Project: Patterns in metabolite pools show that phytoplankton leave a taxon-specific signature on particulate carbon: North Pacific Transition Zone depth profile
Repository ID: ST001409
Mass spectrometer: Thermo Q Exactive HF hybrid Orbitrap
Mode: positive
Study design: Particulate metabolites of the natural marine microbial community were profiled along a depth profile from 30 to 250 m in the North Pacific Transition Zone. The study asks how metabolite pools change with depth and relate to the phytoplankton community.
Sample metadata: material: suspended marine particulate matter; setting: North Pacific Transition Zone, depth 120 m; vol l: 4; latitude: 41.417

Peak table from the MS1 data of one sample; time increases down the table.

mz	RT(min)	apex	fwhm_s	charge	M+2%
636.747	5.45	4.3e4	11	-	-
214.127	5.45	3.9e4	62	-	-
147.055	5.45	3.7e4	66	-	-
456.884	5.47	2.0e5	21	-	-
336.181	5.47	9.1e4	270	-	-
317.041	5.47	7.2e4	12	-	-
119.061	5.47	6.4e4	18	-	-
535.798	5.47	5.8e4	19	-	-
227.524	5.47	5.2e4	28	-	-
252.940	5.47	5.0e4	12	-	-
299.160	5.47	4.3e4	32	-	-
244.133	5.47	4.3e4	183	-	-
241.004	5.47	4.1e4	109	-	-
149.014	5.47	4.1e4	17	-	-
156.138	5.47	3.6e4	7	-	-
194.104	5.47	3.0e4	12	-	-
315.043	5.48	1.3e5	18	-	-
308.832	5.48	1.2e5	12	-	-
506.708	5.48	1.0e5	7	-	-
180.096	5.48	8.6e4	25	-	-
339.920	5.48	8.6e4	24	-	-
416.779	5.48	7.2e4	10	-	-
370.820	5.48	5.7e4	16	-	-
113.084	5.48	5.1e4	10	-	-
152.118	5.48	4.9e4	289	-	-
108.056	5.48	4.6e4	5	-	-
220.119	5.48	4.4e4	27	-	-
105.954	5.50	2.1e5	22	-	-
145.979	5.50	1.9e5	21	-	-
281.821	5.50	1.8e5	11	-	-
236.910	5.50	1.6e5	16	-	-
277.890	5.50	1.6e5	70	-	-
134.090	5.50	1.3e5	11	-	-
533.800	5.50	1.2e5	17	-	-
285.817	5.50	1.1e5	12	-	-
187.004	5.50	9.9e4	54	-	-
416.987	5.50	9.6e4	28	-	-
133.084	5.50	9.3e4	19	-	-
243.149	5.50	8.2e4	411	-	-
339.621	5.50	5.6e4	34	-	-
372.752	5.50	5.5e4	9	-	-
222.149	5.50	5.1e4	96	-	-
190.050	5.50	4.8e4	93	-	-
593.642	5.50	4.4e4	6	-	-
238.908	5.50	3.8e4	13	-	-
504.709	5.51	2.1e5	8	-	-
458.883	5.51	2.0e5	21	-	-
167.007	5.51	1.7e5	24	-	-
195.081	5.51	1.5e5	44	-	-
280.263	5.51	1.1e5	262	-	-
253.941	5.51	1.1e5	13	-	-
373.962	5.51	9.3e4	28	-	-
545.817	5.51	9.1e4	17	-	-
314.908	5.51	7.3e4	22	-	-
223.895	5.51	7.2e4	19	-	-
281.888	5.51	6.5e4	24	-	-
250.941	5.51	5.0e4	9	-	-
375.960	5.51	4.9e4	16	-	-
591.644	5.51	4.7e4	6	-	-
60.082	5.51	4.6e4	24	-	-
209.915	5.51	4.4e4	8	-	-
177.077	5.51	4.3e4	184	-	-
460.881	5.51	4.0e4	14	-	-
272.150	5.51	3.8e4	49	-	-
374.750	5.51	3.3e4	6	-	-
240.171	5.51	3.3e4	11	-	-
234.912	5.53	2.1e5	13	-	-
279.889	5.53	1.9e5	80	-	-
414.989	5.53	1.8e5	30	-	-
310.830	5.53	1.6e5	13	-	-
446.865	5.53	1.5e5	19	-	-
500.713	5.53	1.3e5	8	-	-
531.802	5.53	1.0e5	16	-	-
132.965	5.53	9.9e4	19	-	-
275.937	5.53	9.8e4	17	-	-
158.118	5.53	9.1e4	47	-	-
312.828	5.53	8.8e4	10	-	-
255.939	5.53	8.7e4	14	-	-
147.977	5.53	8.2e4	21	-	-
149.071	5.53	5.6e4	222	-	-
259.255	5.53	4.9e4	69	-	-
367.952	5.53	4.5e4	16	-	-
225.123	5.53	4.1e4	7	-	-
97.065	5.53	3.8e4	17	-	-
547.816	5.54	1.2e5	15	-	-
196.884	5.54	1.1e5	14	-	-
277.935	5.54	1.0e5	13	-	-
368.822	5.54	8.5e4	22	-	-
182.109	5.54	8.3e4	22	-	-
257.165	5.54	7.4e4	220	-	-
152.948	5.54	6.9e4	19	-	-
657.255	5.54	6.1e4	100	-	-
549.814	5.54	5.7e4	15	-	-
105.045	5.54	4.8e4	299	-	-
280.121	5.54	4.1e4	26	-	-
107.049	5.54	4.1e4	28	-	-
398.994	5.56	6.7e4	28	-	-
326.925	5.56	5.5e4	28	-	-
275.143	5.56	4.4e4	166	-	-
284.197	5.56	4.0e4	157	-	-
492.324	5.56	3.3e4	7	-	-
226.180	5.59	5.3e4	19	-	-
153.139	5.59	4.6e4	77	-	-
100.051	5.59	3.8e4	36	-	-
135.097	5.60	1.2e5	27	-	-
194.093	5.60	4.7e4	95	-	-
117.102	5.60	3.7e4	10	-	-
251.985	5.62	4.8e4	97	-	-
244.133	5.62	4.4e4	48	-	-
411.989	5.62	4.1e4	23	-	-
269.035	5.62	3.9e4	5	-	-
154.086	5.62	3.4e4	21	-	-
140.062	5.63	6.3e4	14	-	-
114.128	5.63	6.1e4	84	-	-
179.118	5.63	5.5e4	286	-	-
165.077	5.63	4.8e4	56	-	-
166.072	5.63	4.5e4	12	-	-
244.263	5.63	4.3e4	77	-	-
353.352	5.63	4.1e4	5	-	-
445.666	5.63	4.0e4	8	-	-
136.022	5.63	3.9e4	14	-	-
168.088	5.63	3.9e4	15	-	-
203.129	5.63	3.2e4	27	-	-
488.844	5.63	3.0e4	8	-	-
143.049	5.63	3.0e4	10	-	-
117.147	5.65	2.0e5	147	-	-
131.162	5.65	4.0e4	74	-	-
183.113	5.65	3.8e4	32	-	-
93.045	5.65	3.3e4	24	-	-
341.919	5.66	3.2e4	6	-	-
167.118	5.68	5.0e4	108	-	-
132.066	5.68	3.3e4	13	-	-
230.140	5.69	1.2e5	300	-	-
446.168	5.69	9.3e4	45	-	-
220.119	5.69	4.9e4	60	-	-
192.138	5.69	3.8e4	8	-	-
328.202	5.69	3.6e4	20	-	-
188.118	5.69	3.0e4	9	-	-
288.144	5.71	4.8e4	196	-	-
135.092	5.71	3.6e4	12	-	-
126.055	5.72	3.2e4	8	-	-
550.708	5.74	6.6e4	75	-	-
218.129	5.74	4.1e4	17	-	-
272.150	5.74	3.6e4	19	-	-
106.053	5.74	3.6e4	8	-	-
115.095	5.76	3.4e4	19	-	-
240.123	5.77	3.7e4	7	-	-
156.113	5.77	3.4e4	12	-	-
367.952	5.77	3.0e4	5	-	-
308.832	5.79	3.1e4	6	-	-
279.019	5.79	3.0e4	5	-	-
147.055	5.82	4.2e4	7	-	-
288.144	5.82	3.5e4	5	-	-
209.128	5.82	3.4e4	6	-	-
256.263	5.82	3.3e4	9	-	-
128.131	5.83	1.2e5	25	-	-
64.065	5.83	3.3e4	10	-	-
399.394	5.85	4.0e4	10	-	-
284.295	5.85	4.0e4	17	-	-
121.072	5.85	3.9e4	15	-	-
244.119	5.86	4.4e4	251	-	-
242.284	5.86	4.3e4	37	-	-
225.123	5.86	4.1e4	102	-	-
206.129	5.86	3.8e4	45	-	-
283.165	5.86	3.7e4	24	-	-
226.107	5.88	3.7e4	14	-	-
150.091	5.88	3.2e4	30	-	-
133.076	5.88	3.1e4	8	-	-
174.112	5.89	4.5e4	38	-	-
188.128	5.91	4.9e4	110	-	-
435.167	5.91	4.3e4	37	-	-
136.022	5.91	3.4e4	10	-	-
186.222	5.91	3.2e4	18	-	-
313.176	5.92	1.8e5	425	1	-
161.096	5.92	4.7e4	74	-	-
172.097	5.92	3.1e4	11	-	-
227.523	5.92	3.0e4	8	-	-
278.248	5.92	3.0e4	13	-	-
285.181	5.94	5.4e4	94	-	-
238.118	5.94	3.9e4	25	-	-
406.222	5.94	3.8e4	40	-	-
353.352	5.94	3.6e4	33	-	-
211.108	5.94	3.5e4	6	-	-
318.170	5.94	3.2e4	5	-	-
154.086	5.97	3.9e4	15	-	-
149.107	5.97	3.1e4	11	-	-
288.090	5.98	3.7e4	15	-	-
117.102	5.98	3.4e4	33	-	-
209.103	5.98	3.2e4	10	-	-
60.064	5.98	3.0e4	12	-	-
106.053	6.00	3.7e4	7	-	-
187.097	6.00	3.6e4	39	-	-
97.992	6.00	3.2e4	18	-	-
218.139	6.01	8.5e4	37	-	-
73.532	6.01	3.4e4	27	-	-
84.058	6.03	9.4e4	428	-	-
167.101	6.03	3.9e4	38	-	-
138.091	6.03	3.8e4	34	-	-
256.263	6.03	3.2e4	10	-	-
191.129	6.04	4.0e4	12	-	-
97.065	6.04	3.5e4	15	-	-
207.124	6.06	1.4e5	498	-	-
169.133	6.06	3.3e4	15	-	-
135.092	6.06	3.2e4	21	-	-
98.080	6.06	3.0e4	17	-	-
181.170	6.07	2.0e5	580	-	-
122.547	6.07	4.1e4	10	-	-
107.049	6.07	4.1e4	13	-	-
177.102	6.07	3.2e4	6	-	-
275.937	6.07	3.0e4	10	-	-
148.039	6.07	3.0e4	5	-	-
135.102	6.09	3.1e4	11	-	-
152.071	6.10	3.0e4	20	-	-
210.087	6.12	1.1e5	303	-	-
366.210	6.12	3.1e4	6	-	-
192.123	6.13	1.3e5	28	-	-
165.139	6.13	4.2e4	32	-	-
144.077	6.13	3.4e4	11	-	-
90.055	6.13	3.2e4	6	-	-
398.994	6.13	3.0e4	24	-	-
302.139	6.15	5.6e4	118	-	-
382.200	6.15	3.9e4	19	-	-
262.144	6.15	3.8e4	8	-	-
188.118	6.15	3.3e4	8	-	-
249.123	6.16	4.0e4	17	-	-
234.134	6.18	3.2e4	19	-	-
221.129	6.20	3.3e4	21	-	-
397.911	6.21	8.7e4	116	-	-
245.150	6.21	3.5e4	6	-	-
136.022	6.21	3.4e4	20	-	-
197.128	6.23	5.3e4	119	-	-
336.147	6.26	3.9e4	17	-	-
122.060	6.26	3.7e4	66	-	-
388.197	6.26	3.5e4	8	-	-
421.233	6.26	3.2e4	15	-	-
278.211	6.27	8.4e4	270	-	-
434.669	6.27	5.5e4	28	-	-
186.113	6.27	4.3e4	23	-	-
362.067	6.29	4.4e4	73	-	-
95.086	6.29	4.0e4	32	-	-
152.071	6.29	3.9e4	12	-	-
209.103	6.29	3.6e4	21	-	-
278.248	6.29	3.4e4	11	-	-
210.124	6.29	3.0e4	16	-	-
210.160	6.30	1.3e5	340	-	-
242.158	6.30	3.6e4	13	-	-
184.108	6.30	3.4e4	10	-	-
121.076	6.30	3.2e4	19	-	-
183.102	6.30	3.1e4	4	-	-
125.090	6.32	1.3e5	328	-	-
288.144	6.32	4.9e4	43	-	-
294.097	6.32	3.8e4	13	-	-
149.060	6.32	3.6e4	11	-	-
220.133	6.32	3.5e4	7	-	-
215.103	6.32	3.4e4	12	-	-
196.097	6.32	3.3e4	14	-	-
227.522	6.32	3.0e4	6	-	-
176.082	6.33	7.0e4	75	-	-
137.107	6.33	5.4e4	112	-	-
218.129	6.33	4.1e4	22	-	-
188.092	6.33	3.9e4	6	-	-
326.925	6.33	3.6e4	30	-	-
211.108	6.33	3.6e4	10	-	-
396.037	6.33	3.0e4	7	-	-
211.144	6.35	6.0e4	115	-	-
435.167	6.35	4.6e4	15	-	-
115.050	6.35	3.9e4	26	-	-
461.139	6.35	3.6e4	12	-	-
226.108	6.36	3.8e4	27	-	-
382.200	6.36	3.0e4	8	-	-
134.071	6.38	8.3e4	294	-	-
203.129	6.38	3.4e4	20	-	-
331.201	6.39	4.8e4	95	-	-
143.154	6.39	3.1e4	8	-	-
64.065	6.39	3.1e4	23	-	-
107.049	6.41	3.3e4	8	-	-
189.002	6.42	4.4e4	15	-	-
115.087	6.42	4.3e4	39	-	-
126.086	6.42	4.2e4	65	-	-
226.180	6.42	4.2e4	45	-	-
93.045	6.42	3.9e4	24	-	-
166.109	6.42	3.8e4	61	-	-
97.065	6.42	3.2e4	26	-	-
254.139	6.42	3.2e4	6	-	-
120.056	6.42	3.1e4	12	-	-
294.097	6.44	3.4e4	11	-	-
399.394	6.44	3.2e4	8	-	-
247.166	6.45	1.5e5	282	-	-
174.103	6.45	4.0e4	66	-	-
135.102	6.45	3.7e4	14	-	-
167.101	6.45	3.3e4	5	-	-
328.202	6.45	3.2e4	14	-	-
150.091	6.45	3.0e4	10	-	-
272.150	6.47	3.4e4	31	-	-
111.075	6.47	3.4e4	21	-	-
256.300	6.48	5.9e4	93	-	-
316.285	6.48	4.3e4	75	-	-
198.099	6.50	8.7e4	26	-	-
208.108	6.50	5.2e4	84	-	-
284.197	6.50	4.9e4	65	-	-
176.093	6.50	4.9e4	70	-	-
211.300	6.50	4.3e4	15	-	-
212.895	6.50	3.5e4	25	-	-
115.557	6.50	3.5e4	20	-	-
219.124	6.51	4.3e4	85	-	-
240.123	6.51	4.0e4	14	-	-
159.113	6.51	3.1e4	14	-	-
150.077	6.53	1.1e5	18	-	-
232.118	6.53	9.4e4	40	-	-
256.165	6.53	6.8e4	183	-	-
170.129	6.53	5.0e4	137	-	-
166.117	6.53	4.5e4	53	-	-
108.056	6.53	4.2e4	64	-	-
241.004	6.53	4.0e4	39	-	-
154.086	6.53	3.2e4	20	-	-
394.189	6.54	5.9e4	130	-	-
144.077	6.54	4.7e4	37	-	-
230.103	6.54	4.1e4	75	-	-
446.153	6.54	3.8e4	12	-	-
218.129	6.54	3.8e4	23	-	-
256.263	6.54	3.4e4	15	-	-
243.134	6.54	3.0e4	13	-	-
165.077	6.56	5.7e4	63	-	-
184.108	6.56	4.9e4	5	-	-
164.093	6.56	4.7e4	76	-	-
249.123	6.56	4.5e4	16	-	-
155.118	6.56	3.9e4	66	-	-
161.082	6.56	3.6e4	9	-	-
156.113	6.56	3.5e4	18	-	-
209.128	6.56	3.3e4	5	-	-
113.035	6.56	3.1e4	9	-	-
340.165	6.56	3.0e4	8	-	-
214.127	6.57	4.2e4	20	-	-
240.171	6.57	4.2e4	75	-	-
115.087	6.57	3.9e4	31	-	-
136.022	6.57	3.6e4	15	-	-
656.253	6.59	1.8e5	103	-	-
445.152	6.59	7.1e4	11	-	-
167.045	6.59	6.9e4	200	-	-
145.076	6.59	5.4e4	293	-	-
253.155	6.59	5.3e4	107	-	-
238.119	6.59	3.6e4	14	-	-
439.186	6.60	9.2e4	18	-	-
113.054	6.60	6.7e4	19	-	-
138.091	6.60	4.2e4	38	-	-
234.135	6.60	4.0e4	11	-	-
414.259	6.60	3.2e4	5	-	-
196.108	6.63	6.8e4	78	-	-
172.097	6.63	4.0e4	12	-	-
154.061	6.63	3.1e4	11	-	-
162.112	6.65	1.1e5	46	-	-
380.174	6.65	7.4e4	77	-	-
382.200	6.65	4.2e4	7	-	-
112.061	6.65	3.4e4	28	-	-
284.295	6.65	3.3e4	28	-	-
329.622	6.66	5.6e4	17	-	-
155.093	6.66	3.1e4	5	-	-
280.121	6.68	4.1e4	72	-	-
112.059	6.68	3.8e4	8	-	-
396.037	6.68	3.8e4	14	-	-
177.102	6.70	3.1e4	5	-	-
73.077	6.71	4.1e4	9	-	-
225.207	6.73	2.1e5	233	-	-
236.910	6.73	4.4e4	25	-	-
238.107	6.74	2.0e5	24	-	-
196.144	6.74	4.8e4	138	-	-
288.144	6.74	3.5e4	23	-	-
101.060	6.74	3.3e4	9	-	-
133.076	6.76	3.1e4	7	-	-
168.150	6.77	6.0e4	21	-	-
147.977	6.77	3.5e4	8	-	-
137.082	6.79	8.9e4	61	-	-
126.055	6.79	4.2e4	75	-	-
183.113	6.79	4.0e4	5	-	-
161.071	6.79	3.4e4	13	-	-
187.097	6.79	3.2e4	5	-	-
213.094	6.80	1.5e5	10	-	-
78.081	6.80	6.1e4	22	-	-
226.108	6.80	3.5e4	9	-	-
274.274	6.80	3.4e4	24	-	-
212.139	6.82	2.1e5	24	-	-
285.181	6.82	4.7e4	37	-	-
461.139	6.82	3.7e4	13	-	-
161.082	6.82	3.5e4	8	-	-
161.096	6.82	3.0e4	10	-	-
120.066	6.83	4.8e4	44	-	-
192.088	6.83	3.4e4	11	-	-
117.102	6.85	6.6e4	28	-	-
286.148	6.85	4.9e4	23	-	-
108.056	6.85	3.3e4	5	-	-
155.118	6.86	4.1e4	6	-	-
255.091	6.88	5.8e4	11	-	-
102.034	6.88	4.9e4	6	-	-
435.167	6.88	4.5e4	34	-	-
73.077	6.88	4.1e4	8	-	-
89.080	6.88	3.5e4	20	-	-
122.097	6.88	3.2e4	6	-	-
77.073	6.89	1.0e5	19	-	-
179.024	6.89	8.3e4	17	-	-
517.937	6.89	5.6e4	16	-	-
